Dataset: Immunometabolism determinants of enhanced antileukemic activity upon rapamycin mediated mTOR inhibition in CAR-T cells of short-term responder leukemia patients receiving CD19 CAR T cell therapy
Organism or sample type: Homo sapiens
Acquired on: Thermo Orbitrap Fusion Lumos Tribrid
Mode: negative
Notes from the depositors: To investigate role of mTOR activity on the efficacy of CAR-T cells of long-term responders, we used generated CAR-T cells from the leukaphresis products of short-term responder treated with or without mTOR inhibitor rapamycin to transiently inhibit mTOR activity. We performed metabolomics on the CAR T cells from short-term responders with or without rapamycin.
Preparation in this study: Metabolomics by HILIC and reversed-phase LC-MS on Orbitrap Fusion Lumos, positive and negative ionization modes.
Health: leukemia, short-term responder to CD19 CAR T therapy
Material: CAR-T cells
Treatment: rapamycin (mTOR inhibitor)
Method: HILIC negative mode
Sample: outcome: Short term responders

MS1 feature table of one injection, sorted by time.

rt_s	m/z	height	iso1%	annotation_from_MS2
341	135.031	2.1e6	-	C5H3N4O-
345	140.986	7.4e5	-	C2H5O5S-
346	119.017	8.4e5	-
353	766.540	1.2e6	48
365	87.009	3.1e6	-	C3H3O3-
365	155.002	1.5e6	-
366	87.009	3.2e6	-	C3H3O3-
367	122.084	1.7e6	-
367	155.002	1.5e6	-
368	87.009	3.5e6	-	C3H3O3-
373	158.939	6.2e6	-
378	141.017	1.4e6	-
380	158.939	6.0e6	-
383	87.009	6.0e6	-	C3H3O3-
384	742.541	8.5e5	48
384	744.555	6.8e5	45
388	87.009	7.1e6	-	C3H3O3-
394	87.009	7.5e6	-	C3H3O3-
400	73.029	9.1e5	-
403	155.002	1.6e6	-
403	221.155	6.8e5	-	C14H21O2-
406	85.004	1.2e6	-	C2HN2O2-
411	87.009	5.3e6	-	C3H3O3-
414	236.105	7.6e5	14
416	311.169	1.5e6	-	C17H27O3S-
417	155.002	1.7e6	-
418	87.009	5.0e6	-	C3H3O3-
418	122.976	4.4e6	-	C2H3O4S-
420	141.017	1.7e6	-
420	119.017	1.3e6	-
420	119.035	1.1e6	-
422	158.939	3.8e6	-
422	155.002	1.6e6	-
426	87.009	4.6e6	-	C3H3O3-
426	117.019	9.2e5	-
426	99.009	7.8e5	-	C4H3O3-
426	159.030	7.4e5	-
430	87.009	4.1e6	-	C3H3O3-
431	155.002	1.4e6	-
434	87.009	3.7e6	-	C3H3O3-
435	155.002	1.3e6	-
440	87.009	3.1e6	-	C3H3O3-
440	240.970	7.5e5	6
442	112.986	6.2e6	-
443	217.003	2.0e6	-
443	234.976	1.3e6	-
448	87.009	2.4e6	-	C3H3O3-
458	157.037	3.5e6	5
461	112.986	5.1e6	-	C2F3O2-
464	112.986	5.1e6	-	C2F3O2-
466	112.986	4.9e6	-	C2F3O2-
481	151.026	1.9e6	6
482	141.017	8.1e5	-
484	761.582	1.2e6	47
493	141.017	8.7e5	-
498	124.991	5.6e6	2
499	141.017	8.6e5	-
499	124.991	4.6e6	-
502	158.939	1.2e6	-
511	158.939	1.6e6	-
511	141.017	7.8e5	-
512	116.929	2.2e6	-
512	267.073	7.2e5	10
514	134.895	1.0e7	-
514	136.892	3.3e6	-
514	197.808	2.4e6	-
514	195.811	2.1e6	-
514	135.895	1.1e6	7
514	199.805	1.1e6	-
514	153.869	1.0e6	-
514	223.029	7.5e5	-
514	263.950	7.4e5	10
514	92.928	7.2e5	-
515	225.026	6.8e5	-
515	255.822	1.4e6	-
515	257.819	1.3e6	-
515	135.895	8.4e5	9
525	156.912	1.4e6	-
526	70.946	9.6e5	-
527	72.943	8.4e5	-
527	75.009	1.1e6	-
527	70.946	9.2e5	-
528	156.912	2.0e6	-
528	134.865	1.6e6	-
528	158.910	1.5e6	-
528	132.868	1.5e6	-
528	121.044	1.0e6	4
528	72.943	7.5e5	-
529	151.071	9.3e5	-
529	134.866	1.4e6	-
529	132.868	1.2e6	-
529	75.009	1.2e6	2
531	158.939	1.3e6	-
532	134.895	8.5e6	-
532	136.892	2.9e6	-
532	156.912	2.5e6	-
532	153.869	1.0e6	-
532	135.895	9.5e5	-
532	160.842	7.1e5	-
532	158.910	2.0e6	2
532	255.822	1.7e6	-
532	257.819	1.6e6	-
532	112.923	8.6e5	-
535	134.895	9.0e6	-
535	153.869	1.3e6	-
535	223.029	1.0e6	-
535	155.866	8.4e5	-
535	128.999	7.2e5	3
535	225.026	9.7e5	4
538	134.895	1.2e7	-
538	136.892	4.3e6	-
538	116.929	2.1e6	-
538	153.869	1.6e6	-
538	135.895	1.3e6	-
538	92.928	8.1e5	-
538	89.024	1.8e6	-	C3H5O3-
538	155.866	1.1e6	-
539	136.892	4.4e6	-
539	135.895	1.4e6	7
539	132.900	6.6e5	-
540	197.808	4.2e6	2
540	195.811	3.3e6	-
542	89.024	6.6e7	4	C3H5O3-
542	187.042	1.8e6	6
543	243.968	1.5e6	9
543	89.024	7.1e7	4	C3H5O3-
545	89.024	3.6e7	-	C3H5O3-
545	136.892	3.3e6	-
550	255.822	1.6e6	-
551	215.033	5.3e6	6
554	89.025	6.7e6	-	C3H5O3-
554	218.103	2.9e6	9	pantothenic acid, C9H17NO5 [M-H]-
556	103.004	1.8e6	3
557	141.017	8.3e5	-
557	116.929	2.1e6	-
559	89.024	1.1e7	-	C3H5O3-
559	156.912	1.2e6	-
560	171.066	8.5e5	8	C8H11O4-
560	89.025	9.8e6	-	C3H5O3-
561	89.024	9.7e6	-	C3H5O3-
563	182.989	1.0e6	-	C3HF6O2-
565	134.895	8.1e6	-
565	197.808	2.8e6	-
565	136.892	2.8e6	-
565	195.811	2.3e6	-
565	199.805	1.4e6	-
565	153.869	1.0e6	-
565	135.895	9.3e5	-
565	92.928	9.2e5	-
565	255.822	9.2e5	-
565	257.819	9.1e5	-
565	155.866	7.0e5	-
567	208.935	1.6e6	-
567	286.912	7.8e5	-
567	210.931	7.8e5	-
568	112.986	3.1e6	-	C2F3O2-
568	141.017	1.3e6	-
571	89.024	5.4e6	-	C3H5O3-
571	134.895	4.2e6	-
571	136.892	1.4e6	-
571	255.822	1.2e6	-
571	257.819	1.2e6	-
571	197.808	1.0e6	-
571	195.811	7.9e5	-
572	116.929	2.8e6	-
573	158.939	1.2e6	2
575	134.895	5.4e6	-
575	136.892	1.9e6	-
575	223.039	1.1e6	6	C6H11N2O5S-
575	92.928	8.8e5	-
575	135.895	6.6e5	6
577	287.994	4.4e6	14
577	165.075	3.2e7	9
577	164.072	1.1e6	-
577	148.049	9.8e5	9
577	263.950	8.1e5	11
578	119.035	7.5e5	-
579	156.912	1.0e6	-
579	194.906	6.8e5	-
581	247.078	7.0e5	11
582	116.929	3.0e6	-
582	146.966	6.7e5	-
583	130.087	1.7e6	6	C6H12NO2-
586	267.066	3.1e6	8	C8H15N2O6S-
586	158.939	7.8e5	-
592	338.929	1.0e6	8
593	156.991	1.2e8	5
593	352.945	9.6e6	9
593	142.975	7.0e6	4
593	254.968	4.5e6	7
593	450.922	4.4e6	10
593	548.899	1.4e6	13
596	130.087	8.9e5	6	C6H12NO2-
598	181.072	4.1e6	7	C6H14O6 [M-H]-
602	141.017	1.8e6	-
605	89.025	2.1e6	-	C3H5O3-
607	75.009	6.5e5	-
610	217.048	7.6e5	5
611	172.958	9.1e5	-
612	112.986	3.0e6	-	C2F3O2-
612	156.912	7.2e5	-
614	116.929	1.3e6	-
614	98.972	7.7e5	-
614	208.935	7.3e5	-
614	156.912	7.2e5	-
615	89.024	2.1e6	-	C3H5O3-
617	251.071	4.0e6	-	C8H15N2O5S-
617	287.994	1.4e6	-
620	217.003	9.5e5	7
620	89.025	2.3e6	-	C3H5O3-
621	215.033	8.5e6	7
622	242.052	1.8e6	7
622	274.087	9.1e5	9	C10H16N3O4S-
624	119.017	1.2e6	-
624	101.024	8.7e5	-	C4H5O3-
624	143.035	6.5e5	-
624	221.031	7.3e5	-
625	113.024	9.6e5	6
625	156.912	8.0e5	-
625	304.185	6.9e5	11
625	124.122	5.5e6	6
625	206.125	4.3e6	8
625	179.056	3.1e6	6
625	119.035	1.4e6	6
625	288.128	9.9e5	19
625	452.135	8.0e5	19
625	239.077	6.8e5	-
626	370.131	1.1e6	12
626	141.009	3.2e6	-
627	116.973	8.0e5	-
628	127.001	1.8e7	-
628	141.022	4.5e6	-
628	387.050	7.4e5	-
628	374.014	7.9e5	27
629	291.008	9.1e6	9
630	141.017	7.2e8	4
630	305.023	2.5e8	9
630	387.026	2.1e8	11
630	223.020	1.3e8	7
630	469.029	1.1e8	13
630	551.032	6.5e7	14
630	633.036	3.4e7	17
630	715.039	1.9e7	20
630	373.011	7.6e6	-
630	797.042	6.2e6	25
630	455.014	4.3e6	13
630	209.004	3.2e6	5
630	537.017	2.8e6	14
630	619.020	1.5e6	20
630	701.024	8.6e5	26
630	70.338	7.5e5	-
632	141.012	3.3e6	-
633	119.017	1.5e6	-
634	124.007	1.8e7	2	C2H7NO3S [M-H]-
634	206.010	4.1e6	4
634	370.017	1.1e6	9
634	79.957	1.0e6	-
634	288.014	9.0e5	5
634	452.020	8.9e5	10
639	221.031	3.1e6	-
639	119.017	2.1e6	4
639	179.038	1.2e6	-	C6H11O4S-
640	307.032	1.5e6	10
640	389.035	7.2e5	11
641	225.029	2.6e6	7
642	77.055	7.6e6	3
642	203.047	1.8e6	7
642	121.044	8.0e7	5
642	265.078	5.2e6	9
642	120.038	1.6e6	-
642	309.042	1.5e6	10
642	102.028	1.4e6	4
642	272.069	1.0e6	8
642	287.060	9.7e5	9
643	117.019	1.0e6	5	C4H5O4-
643	128.035	1.1e7	5	C5H6NO3-
644	210.038	1.3e6	7
644	213.013	7.6e5	5
646	239.071	2.1e6	6	C7H15N2O5S-
646	119.017	1.2e6	4
646	179.038	7.2e5	5
646	221.031	1.4e6	3
647	387.026	1.9e6	-
647	469.029	8.4e5	14
649	172.958	6.8e5	-
649	266.082	2.2e6	8	C8H16N3O5S-
650	337.059	7.7e5	8
651	121.044	5.2e7	4
651	77.055	4.7e6	3
651	295.104	2.2e6	5
651	265.078	1.6e6	-
651	102.028	9.5e5	3
651	317.086	9.3e5	5
652	151.071	7.4e7	0
652	173.053	6.8e6	-
652	106.078	3.8e6	-
652	369.095	3.4e6	-
652	150.068	3.3e6	-
652	88.067	2.9e6	-
652	347.113	2.5e6	-
652	325.131	1.9e6	-
652	120.038	1.1e6	-
652	86.051	9.3e5	-
652	255.056	2.0e6	2
652	127.001	1.0e6	-
653	73.029	6.9e5	-
654	322.069	1.1e6	7
654	89.024	1.1e6	-	C3H5O3-
655	117.019	4.4e6	4	C4H5O4-
655	237.102	1.1e6	-
655	119.035	1.0e6	-
656	73.029	1.0e6	-
657	151.071	2.6e7	-
657	106.078	1.2e6	-
657	119.035	1.2e6	-
657	88.067	9.3e5	-
658	237.091	4.6e8	9	C8H18N2O4S [M-H]-
658	475.190	1.0e7	17
658	389.169	1.5e6	8
658	191.020	1.4e6	7	Citric acid, C6H8O7 [M-H]-
658	79.957	1.4e6	-
658	77.055	7.8e5	-
658	145.051	9.6e5	7	C6H9O4-
658	122.976	7.8e5	-	C2H3O4S-
659	497.172	8.2e6	17
659	287.994	2.6e6	13
660	211.076	1.2e6	6
660	122.976	8.9e5	-	C2H3O4S-
660	319.094	4.9e6	10
660	411.057	1.1e6	16
661	322.069	1.4e6	9
661	401.098	8.5e5	12
663	112.986	3.3e6	-	C2F3O2-
663	119.017	8.2e5	5
663	250.087	8.0e5	7
663	223.020	1.2e6	-
665	305.023	1.1e6	9
670	142.020	8.9e5	-
670	127.001	8.5e5	-
670	146.966	8.3e5	-
673	127.001	8.0e5	-
674	182.989	1.1e6	-	C3HF6O2-
681	155.002	7.8e5	-
687	193.065	8.5e6	6
687	112.986	3.1e6	-	C2F3O2-
687	275.068	8.2e5	8
688	155.002	8.4e5	-
693	112.986	3.0e6	-	C2F3O2-
693	155.002	9.0e5	-
694	165.019	1.2e6	8	C8H5O4-
696	245.043	1.9e6	6	C6H14O8P-
697	172.036	2.5e6	11
697	345.080	1.1e6	10
697	367.062	7.5e5	10
699	196.994	6.6e5	-
699	155.002	9.1e5	-
703	141.017	9.4e6	-
703	89.025	1.0e6	-	C3H5O3-
705	155.002	9.2e5	-
706	208.935	1.8e6	-
706	210.931	1.0e6	-
706	286.912	9.3e5	-
708	155.002	8.9e5	-
708	145.062	8.1e6	-	C5H9N2O3-
710	316.117	3.3e6	11	C8H20NO6P [M+CH3COO]-
710	242.080	3.1e6	7	C7H17NO6P-
711	145.062	2.2e7	6	C5H9N2O3-
711	313.113	2.6e6	10
711	319.027	1.4e6	10
711	127.051	1.4e6	5	C5H7N2O2-
711	117.019	1.0e6	-	C4H5O4-
711	402.165	7.7e5	16
713	227.065	1.5e6	8
714	155.002	8.6e5	-
716	104.035	4.1e6	3	C3H6NO3-
716	215.033	3.3e6	7
716	284.099	9.3e5	9
716	179.056	9.4e6	7
716	239.077	8.2e6	9	C8H15O8-
716	117.019	1.0e6	-	C4H5O4-
716	174.041	6.9e5	6
720	131.046	5.1e6	5
720	213.049	7.4e5	-
721	113.036	7.2e5	5
722	214.049	7.6e6	6	C5H13NO6P-
726	155.002	9.5e5	-
729	232.925	2.1e6	-
730	131.046	1.4e6	-
731	208.935	2.6e6	-
731	210.931	1.3e6	-
731	286.912	8.9e5	-
732	119.035	7.9e5	-
733	346.056	8.8e6	11
733	171.006	1.3e6	4
733	428.059	7.9e5	13
735	117.019	1.2e6	-	C4H5O4-
738	172.958	3.1e6	-
738	323.029	2.6e6	10
738	217.003	1.1e6	6
739	155.002	1.0e6	-
